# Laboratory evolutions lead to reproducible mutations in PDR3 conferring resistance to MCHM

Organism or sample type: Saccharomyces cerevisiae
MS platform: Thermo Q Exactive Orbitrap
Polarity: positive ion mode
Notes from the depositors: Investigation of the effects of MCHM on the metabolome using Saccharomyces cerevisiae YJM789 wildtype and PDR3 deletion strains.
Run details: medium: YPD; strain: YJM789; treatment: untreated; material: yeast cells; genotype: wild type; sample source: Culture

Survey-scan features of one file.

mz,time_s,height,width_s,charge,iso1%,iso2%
320.172,112,4.0e6,3,-,-,-
83.061,113,1.4e8,9,-,-,-
61.040,113,3.3e7,5,-,-,-
189.087,113,1.3e7,3,1,8,-
244.129,113,1.3e7,3,1,10,-
244.093,113,9.1e6,4,1,9,-
472.240,113,5.2e6,3,1,22,-
315.203,113,3.1e6,3,-,-,-
218.114,114,2.4e7,3,1,9,-
209.104,114,2.1e7,3,1,9,-
315.167,114,1.5e7,3,1,15,-
219.098,114,9.1e6,3,1,9,-
300.144,114,2.9e6,3,-,-,-
203.103,114,2.8e6,3,-,-,-
147.077,115,2.5e8,4,1,6,1
130.050,115,1.1e8,4,1,5,-
200.140,115,3.6e7,3,1,9,-
60.045,115,1.7e7,3,1,3,-
107.054,115,7.9e6,5,-,-,-
191.103,115,7.3e6,3,-,-,-
232.129,115,3.8e6,3,-,-,-
166.053,115,6.5e7,4,1,5,4
292.166,115,3.4e6,3,-,-,-
270.156,116,1.3e7,3,1,12,-
218.125,116,1.2e7,3,1,7,-
230.114,116,5.1e6,4,-,-,-
586.320,116,3.5e6,3,1,33,-
301.151,116,3.5e6,4,1,13,-
177.087,117,1.5e7,3,1,7,-
556.309,117,6.8e6,3,1,28,-
306.049,117,4.0e6,3,-,-,-
578.291,117,3.3e6,3,1,25,-
133.061,118,3.1e8,3,1,4,1
61.040,118,3.7e7,6,-,-,-
359.193,118,1.2e7,4,1,15,-
262.104,118,9.0e6,4,1,11,2
87.056,118,7.4e6,3,-,-,-
205.119,118,6.2e6,3,-,-,-
116.035,118,5.4e6,4,-,-,-
345.177,118,2.6e6,4,-,-,-
214.130,119,1.4e8,3,1,8,-
430.230,119,7.4e6,3,1,18,-
190.119,119,4.6e6,3,-,-,-
529.262,119,3.1e6,3,1,25,-
471.233,119,2.8e6,2,-,-,-
393.179,119,2.7e6,5,-,-,-
286.151,119,8.8e6,3,1,13,-
187.072,119,5.3e6,5,1,8,-
258.110,120,2.0e8,5,1,8,1
83.061,120,1.5e8,8,-,-,-
205.082,120,1.1e8,3,1,7,1
195.088,120,5.1e7,3,1,8,-
216.063,120,1.5e7,3,1,6,-
280.092,120,1.4e7,5,1,9,1
248.124,120,9.1e6,4,1,10,-
249.108,120,6.4e6,5,1,10,-
443.225,120,4.7e6,3,1,21,-
204.098,120,3.4e6,3,-,-,-
176.103,121,5.0e7,2,1,6,-
159.077,121,1.4e7,2,1,8,-
221.113,121,5.8e6,3,-,-,-
186.124,122,2.8e7,3,1,8,-
177.087,122,1.7e7,3,1,6,-
258.145,122,1.0e7,4,1,11,-
522.220,122,9.3e6,3,1,26,-
258.156,122,6.8e6,3,1,10,-
272.135,122,4.9e6,3,-,-,-
320.109,122,4.9e6,4,1,11,-
239.114,122,3.4e6,3,-,-,-
592.273,122,3.2e6,3,1,30,-
277.103,122,3.2e6,3,-,-,-
267.109,122,2.7e6,5,1,12,-
83.061,123,1.6e8,14,1,4,-
276.119,123,3.2e7,3,1,10,-
488.235,123,1.4e7,4,1,22,4
145.097,123,1.1e7,3,1,8,-
102.067,123,4.3e6,81,-,-,-
655.341,123,3.9e6,4,1,36,-
61.040,123,4.0e7,7,-,-,-
430.194,123,5.6e6,3,1,20,-
253.093,123,3.2e6,3,-,-,-
345.177,123,3.0e6,4,-,-,-
248.088,123,3.0e6,4,-,-,-
473.236,123,2.9e6,3,1,20,-
585.288,123,2.8e6,3,1,26,-
191.066,124,3.8e7,3,1,6,1
163.072,124,7.9e6,2,-,-,-
263.088,124,3.5e6,4,1,9,-
446.225,125,6.6e6,3,-,-,-
230.150,125,5.5e6,3,1,10,-
244.130,125,4.1e6,3,-,-,-
218.114,125,3.9e6,4,-,-,-
252.108,125,3.1e6,5,1,9,-
319.162,125,2.9e6,4,-,-,-
235.093,127,8.2e6,6,1,8,-
207.098,127,8.7e6,4,1,7,-
244.141,127,7.6e6,4,1,9,-
163.072,128,1.9e7,3,1,6,-
225.099,128,7.4e6,3,1,9,-
531.242,128,2.9e6,3,-,-,-
